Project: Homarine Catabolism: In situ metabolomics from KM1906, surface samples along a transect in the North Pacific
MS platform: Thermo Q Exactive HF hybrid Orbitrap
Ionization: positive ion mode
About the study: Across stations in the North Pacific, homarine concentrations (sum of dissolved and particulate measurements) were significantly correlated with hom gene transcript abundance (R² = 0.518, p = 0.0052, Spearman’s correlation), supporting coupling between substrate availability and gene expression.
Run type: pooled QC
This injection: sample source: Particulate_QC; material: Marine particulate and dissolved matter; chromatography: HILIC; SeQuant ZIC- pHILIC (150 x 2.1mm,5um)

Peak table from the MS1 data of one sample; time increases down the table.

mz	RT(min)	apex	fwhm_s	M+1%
143.049	10.59	6.5e4	14	-
204.123	10.59	5.7e4	14	-
100.113	10.59	4.7e4	12	-
206.140	10.59	3.8e4	5	-
169.036	10.61	1.5e5	13	-
138.022	10.61	1.1e5	15	-
446.553	10.61	6.9e4	9	-
668.052	10.61	6.1e4	21	-
288.041	10.61	4.4e4	9	-
451.046	10.61	4.3e4	5	-
77.039	10.61	3.6e4	10	-
654.073	10.62	1.6e5	74	-
817.076	10.62	6.7e4	17	-
99.532	10.62	3.9e4	8	-
275.135	10.64	2.3e5	18	-
129.066	10.64	4.8e4	11	-
610.056	10.65	2.0e5	30	-
474.553	10.65	1.9e5	20	-
242.051	10.65	6.3e4	10	-
97.077	10.65	5.9e4	12	-
200.002	10.65	4.7e4	14	-
155.010	10.65	4.3e4	9	-
159.065	10.65	3.7e4	5	-
309.552	10.67	8.5e4	17	-
823.067	10.67	6.3e4	32	-
247.129	10.67	5.7e4	17	-
420.051	10.67	4.9e4	9	-
345.003	10.67	4.3e4	23	-
502.052	10.68	1.8e5	30	-
548.067	10.68	1.7e5	36	-
666.055	10.68	1.5e5	72	-
661.062	10.68	1.1e5	23	-
523.562	10.68	9.5e4	25	-
101.108	10.68	8.4e4	14	-
196.067	10.68	5.1e4	7	-
98.985	10.70	2.2e5	14	-
265.930	10.70	7.3e4	5	-
182.970	10.70	7.0e4	43	-
174.087	10.70	6.6e4	14	-
182.067	10.70	6.5e4	13	-
105.091	10.70	5.3e4	8	-
111.039	10.71	2.5e5	47	-
164.092	10.71	1.4e5	12	-
602.018	10.71	9.6e4	24	-
114.559	10.73	1.9e5	8	-
348.149	10.73	1.8e5	12	-
422.548	10.73	1.2e5	41	-
173.021	10.73	7.8e4	10	-
717.561	10.73	7.7e4	33	-
145.001	10.73	5.3e4	14	-
101.071	10.73	3.8e4	6	-
740.567	10.74	2.2e5	17	-
195.069	10.74	1.9e5	15	-
524.561	10.74	1.7e5	28	-
872.077	10.74	1.4e5	17	-
496.061	10.74	1.1e5	16	-
722.052	10.74	8.5e4	38	-
870.079	10.74	8.3e4	5	-
498.058	10.76	2.3e5	50	-
556.554	10.76	9.7e4	26	-
356.118	10.76	9.6e4	16	-
132.102	10.76	7.0e4	11	-
291.038	10.76	6.4e4	18	-
140.011	10.76	5.2e4	9	-
191.074	10.77	2.3e5	13	-
526.557	10.77	1.9e5	34	-
551.561	10.77	1.9e5	32	-
550.562	10.77	1.3e5	16	-
368.546	10.77	1.0e5	25	-
657.067	10.77	9.4e4	12	-
475.551	10.77	8.7e4	49	-
582.556	10.77	7.8e4	39	-
504.048	10.77	6.5e4	31	-
451.046	10.77	5.5e4	7	-
108.081	10.77	4.7e4	5	-
88.064	10.79	1.9e5	60	-
363.553	10.79	1.7e5	22	-
232.044	10.79	1.5e5	72	-
685.567	10.79	8.9e4	36	-
95.049	10.79	8.9e4	34	-
174.011	10.79	6.3e4	15	-
173.092	10.79	5.5e4	10	-
310.550	10.80	2.4e5	32	-
341.045	10.80	2.3e5	70	-
527.556	10.80	1.7e5	19	-
821.070	10.80	1.5e5	29	-
606.562	10.80	1.2e5	30	-
171.995	10.80	9.8e4	21	-
794.569	10.80	7.2e4	7	-
268.014	10.80	4.9e4	10	-
123.952	10.80	4.4e4	8	-
554.557	10.82	2.1e5	49	-
579.560	10.82	2.0e5	29	-
762.025	10.82	1.4e5	14	-
234.041	10.82	9.7e4	27	-
528.554	10.83	1.2e5	11	-
871.078	10.83	1.1e5	8	-
343.042	10.83	7.2e4	15	-
286.045	10.83	6.8e4	15	-
313.546	10.85	1.9e5	44	-
874.074	10.85	1.5e5	14	-
601.069	10.85	1.4e5	52	-
819.073	10.85	9.6e4	30	-
558.052	10.86	2.4e5	29	-
741.565	10.86	1.5e5	16	-
555.555	10.86	1.4e5	11	-
130.086	10.86	1.3e5	12	-
613.052	10.86	1.1e5	30	-
552.560	10.88	2.5e5	65	-
525.559	10.88	2.1e5	34	-
578.562	10.88	1.9e5	32	-
577.564	10.88	1.4e5	7	-
659.065	10.88	1.1e5	35	-
95.049	10.88	9.8e4	13	-
90.061	10.88	8.1e4	31	-
764.023	10.88	7.7e4	15	-
736.573	10.88	7.4e4	6	-
158.081	10.88	7.3e4	12	-
167.074	10.88	6.3e4	4	-
368.496	10.88	5.6e4	6	-
294.155	10.88	4.9e4	7	-
161.063	10.89	2.1e5	13	-
174.988	10.89	1.4e5	18	-
599.022	10.89	1.0e5	16	-
217.963	10.89	9.1e4	21	-
337.051	10.91	2.4e5	39	-
449.049	10.91	2.0e5	47	-
94.547	10.91	1.8e5	7	-
739.569	10.91	1.7e5	22	-
875.073	10.91	1.2e5	18	-
73.035	10.91	1.0e5	60	-
602.068	10.91	9.6e4	11	-
221.957	10.91	7.1e4	13	-
102.055	10.91	5.4e4	9	-
183.984	10.92	2.3e5	39	-
71.038	10.92	2.3e5	66	-
88.076	10.92	2.0e5	4	-
761.027	10.92	1.8e5	18	-
581.558	10.92	1.5e5	30	-
172.007	10.92	1.5e5	13	-
760.028	10.92	1.2e5	17	-
600.021	10.92	1.2e5	14	-
507.046	10.92	1.0e5	33	-
185.031	10.92	5.9e4	15	-
470.558	10.94	2.3e5	5	-
580.559	10.94	2.0e5	27	-
738.570	10.94	1.8e5	24	-
367.547	10.94	1.6e5	18	-
759.030	10.94	1.3e5	18	-
737.572	10.94	1.2e5	22	-
601.019	10.94	1.1e5	27	-
758.032	10.94	9.3e4	4	-
469.561	10.94	8.7e4	9	-
192.087	10.94	6.4e4	16	-
123.974	10.94	5.0e4	15	-
103.832	10.95	1.4e5	6	-
314.544	10.95	1.3e5	7	-
227.247	10.95	1.3e5	24	-
130.980	10.95	9.3e4	10	-
111.069	10.97	1.5e5	6	-
227.243	10.97	1.1e5	13	-
185.981	10.97	1.0e5	12	-
128.983	10.97	9.5e4	12	-
99.045	10.97	9.3e4	16	-
359.509	10.97	8.3e4	22	-
184.968	10.97	7.6e4	26	-
236.987	10.97	7.0e4	12	-
367.497	10.98	1.1e5	11	-
157.987	10.98	8.5e4	35	-
263.932	10.98	7.3e4	12	-
174.011	10.98	7.3e4	7	-
97.017	10.98	7.2e4	14	-
170.010	11.00	1.8e5	25	-
100.113	11.00	8.5e4	59	-
160.977	11.00	6.3e4	5	-
117.955	11.01	2.5e5	33	-
181.986	11.01	2.0e5	27	-
168.954	11.01	1.9e5	29	-
218.139	11.01	1.9e5	7	-
209.981	11.01	1.2e5	25	-
293.923	11.01	1.1e5	7	-
86.097	11.03	1.8e5	10	-
134.118	11.03	1.1e5	7	-
219.960	11.03	9.4e4	25	-
267.927	11.03	8.9e4	5	-
176.992	11.03	8.7e4	29	-
91.543	11.03	5.8e4	6	-
252.904	11.05	1.8e5	7	-
293.931	11.05	1.5e5	11	-
180.073	11.05	1.4e5	16	-
117.991	11.05	1.4e5	9	-
265.930	11.05	1.3e5	5	-
220.118	11.05	1.2e5	8	-
133.968	11.05	1.1e5	12	-
254.901	11.05	9.2e4	7	-
275.956	11.05	8.4e4	7	-
200.962	11.05	7.4e4	29	-
119.988	11.05	7.0e4	7	-
107.053	11.05	5.8e4	7	-
250.907	11.06	2.2e5	7	-
145.001	11.06	1.3e5	11	-
277.953	11.06	1.3e5	4	-
198.965	11.06	1.3e5	5	-
246.022	11.06	9.0e4	5	-
295.928	11.06	8.4e4	5	-
316.056	11.06	8.3e4	6	-
246.110	11.06	7.8e4	14	-
165.114	11.06	7.0e4	103	-
234.929	11.06	6.4e4	4	-
130.047	11.08	2.5e5	9	-
332.075	11.08	2.4e5	11	-
186.028	11.08	2.1e5	7	-
259.987	11.08	2.0e5	5	-
257.990	11.08	2.0e5	6	-
164.128	11.08	1.7e5	11	-
128.018	11.08	1.5e5	10	-
242.987	11.08	1.3e5	4	-
87.092	11.08	1.2e5	25	-
218.960	11.08	1.1e5	5	-
216.963	11.08	1.1e5	4	-
167.048	11.08	1.0e5	7	-
232.941	11.08	9.3e4	5	-
101.978	11.08	8.7e4	8	-
207.029	11.08	8.6e4	5	-
204.053	11.08	8.5e4	14	-
130.134	11.08	6.3e4	8	-
158.081	11.08	4.9e4	6	-
110.072	11.09	1.8e5	15	-
242.021	11.09	1.7e5	6	-
194.078	11.09	1.6e5	7	-
216.972	11.09	1.5e5	5	-
117.114	11.09	1.5e5	7	-
197.096	11.09	1.5e5	6	-
242.115	11.09	1.3e5	10	-
217.008	11.09	1.2e5	5	-
131.034	11.09	1.1e5	5	-
153.090	11.09	1.0e5	6	-
173.948	11.09	1.0e5	4	-
250.111	11.09	1.0e5	7	-
115.087	11.09	9.7e4	22	-
136.062	11.09	7.8e4	16	-
63.027	11.09	7.4e4	11	-
183.161	11.09	7.3e4	13	-
102.128	11.09	7.0e4	35	-
157.971	11.09	6.9e4	10	-
141.074	11.09	6.2e4	9	-
219.005	11.09	4.9e4	4	-
165.132	11.09	4.5e4	7	-
131.118	11.11	1.8e5	15	-
240.998	11.11	1.7e5	22	-
111.092	11.11	1.6e5	57	-
437.997	11.11	1.3e5	18	-
101.985	11.11	1.0e5	29	-
501.915	11.11	5.8e4	6	-
129.102	11.11	5.8e4	16	-
104.908	11.11	5.4e4	22	-
162.076	11.11	5.3e4	6	-
170.027	11.11	3.6e4	6	-
124.038	11.12	2.0e5	172	-
133.074	11.12	8.0e4	12	-
265.074	11.12	7.4e4	5	-
254.999	11.12	5.8e4	13	-
350.017	11.12	5.7e4	17	-
123.396	11.12	4.2e4	8	-
226.021	11.14	2.2e5	19	-
314.002	11.14	1.8e5	18	-
171.960	11.14	1.4e5	18	-
101.071	11.14	1.2e5	6	-
284.106	11.14	9.2e4	12	-
370.991	11.14	6.2e4	14	-
170.129	11.14	4.4e4	7	-
159.077	11.15	2.1e5	13	-
76.076	11.15	2.1e5	19	-
148.043	11.15	1.2e5	13	-
143.011	11.15	1.2e5	38	-
280.092	11.15	7.2e4	11	-
323.065	11.15	5.1e4	8	-
116.002	11.17	2.5e5	170	-
314.998	11.17	1.8e5	19	-
73.077	11.17	1.8e5	28	-
237.987	11.17	1.7e5	19	-
142.002	11.17	1.5e5	19	-
284.988	11.17	1.4e5	16	-
190.957	11.17	1.2e5	18	-
212.986	11.17	7.4e4	18	-
91.030	11.17	7.3e4	25	-
103.087	11.17	6.2e4	18	-
83.038	11.17	5.2e4	15	-
337.084	11.17	4.2e4	7	-
110.027	11.18	1.2e5	7	-
114.956	11.18	1.2e5	13	-
80.050	11.18	1.2e5	12	-
160.013	11.18	1.1e5	18	-
138.028	11.18	9.4e4	16	-
130.933	11.18	9.2e4	34	-
83.018	11.18	7.0e4	20	-
496.918	11.18	6.7e4	14	-
308.990	11.18	5.8e4	17	-
336.087	11.18	5.1e4	10	-
111.056	11.18	5.0e4	23	-
116.989	11.18	3.8e4	7	-
151.035	11.20	2.0e5	26	-
112.062	11.20	1.9e5	20	-
204.123	11.20	1.9e5	16	-
362.084	11.20	1.8e5	11	-
73.533	11.20	1.5e5	30	-
95.061	11.20	1.3e5	11	-
184.074	11.20	1.1e5	7	-
234.097	11.20	1.1e5	9	-
232.984	11.20	9.6e4	16	-
132.966	11.20	8.0e4	13	-
202.108	11.20	7.5e4	5	-
238.988	11.20	7.5e4	20	-
216.006	11.20	7.2e4	11	-
184.108	11.20	7.2e4	11	-
185.026	11.20	6.5e4	23	-
192.123	11.20	6.1e4	16	-
218.139	11.20	6.0e4	8	-
60.067	11.20	5.3e4	16	-
69.045	11.20	5.0e4	4	-
336.123	11.20	4.9e4	29	-
264.117	11.20	4.9e4	7	-
125.107	11.20	4.7e4	8	-
153.033	11.20	4.3e4	13	-
200.042	11.21	1.6e5	20	-
74.061	11.21	1.3e5	13	-
396.970	11.21	1.3e5	17	32
95.050	11.21	1.3e5	145	-
291.069	11.21	1.2e5	7	-
140.047	11.21	8.3e4	9	-
269.087	11.21	7.2e4	6	-
359.139	11.21	7.1e4	21	-
85.077	11.21	6.5e4	12	-
542.941	11.21	6.2e4	15	-
159.031	11.21	5.3e4	52	-
162.985	11.21	5.1e4	18	-
500.949	11.21	4.9e4	12	-
213.972	11.21	4.6e4	17	-
454.961	11.21	4.6e4	17	-
105.045	11.21	4.5e4	21	-
251.099	11.21	4.4e4	6	-
412.948	11.21	3.8e4	15	-
210.072	11.23	2.3e5	8	-
101.071	11.23	2.2e5	8	-
140.021	11.23	2.0e5	112	-
199.006	11.23	1.9e5	19	-
201.039	11.23	1.8e5	25	-
332.084	11.23	1.4e5	6	-
414.981	11.23	8.9e4	16	-
148.074	11.23	8.3e4	11	-
352.980	11.23	7.1e4	16	-
140.067	11.23	3.9e4	9	-
167.068	11.24	1.6e5	19	-
271.008	11.24	1.2e5	19	-
382.130	11.24	9.1e4	42	-
102.055	11.24	8.6e4	10	-
165.051	11.24	8.5e4	14	-
85.029	11.24	7.4e4	9	-
223.064	11.24	7.2e4	9	-
170.027	11.24	6.3e4	20	-
274.274	11.24	5.9e4	14	-
310.045	11.24	5.8e4	9	-
197.995	11.24	4.4e4	11	-
229.016	11.24	3.9e4	6	-
157.980	11.26	1.4e5	21	-
129.066	11.26	1.2e5	11	-
176.026	11.26	5.9e4	17	-
188.923	11.26	5.1e4	13	-
106.038	11.26	3.9e4	13	-
162.076	11.26	3.8e4	7	-
229.073	11.26	3.6e4	18	-
216.123	11.28	1.3e5	9	-
233.981	11.28	8.9e4	17	-
439.995	11.28	6.4e4	19	-
124.004	11.28	6.0e4	16	-
248.170	11.28	4.6e4	41	-
118.035	11.29	1.6e5	27	-
101.028	11.29	3.9e4	23	-
140.082	11.29	3.8e4	9	-
260.009	11.29	3.8e4	12	-
80.980	11.29	3.8e4	22	-
122.097	11.29	3.7e4	8	-
195.069	11.30	2.1e5	10	-
125.071	11.30	1.4e5	135	-
270.012	11.30	1.2e5	20	-
328.978	11.30	6.4e4	20	-
216.096	11.30	6.3e4	35	-
196.057	11.30	6.2e4	9	-
144.052	11.30	5.4e4	15	-
215.019	11.30	5.1e4	19	-
228.232	11.30	5.0e4	41	-
501.915	11.30	4.9e4	7	-
272.143	11.30	4.6e4	14	-
91.042	11.30	3.4e4	25	-
261.006	11.30	3.3e4	29	-
368.099	11.32	1.8e5	25	-
138.055	11.32	7.8e4	17	-
134.081	11.32	7.7e4	12	-
91.055	11.32	7.4e4	29	-
340.084	11.32	7.2e4	17	-
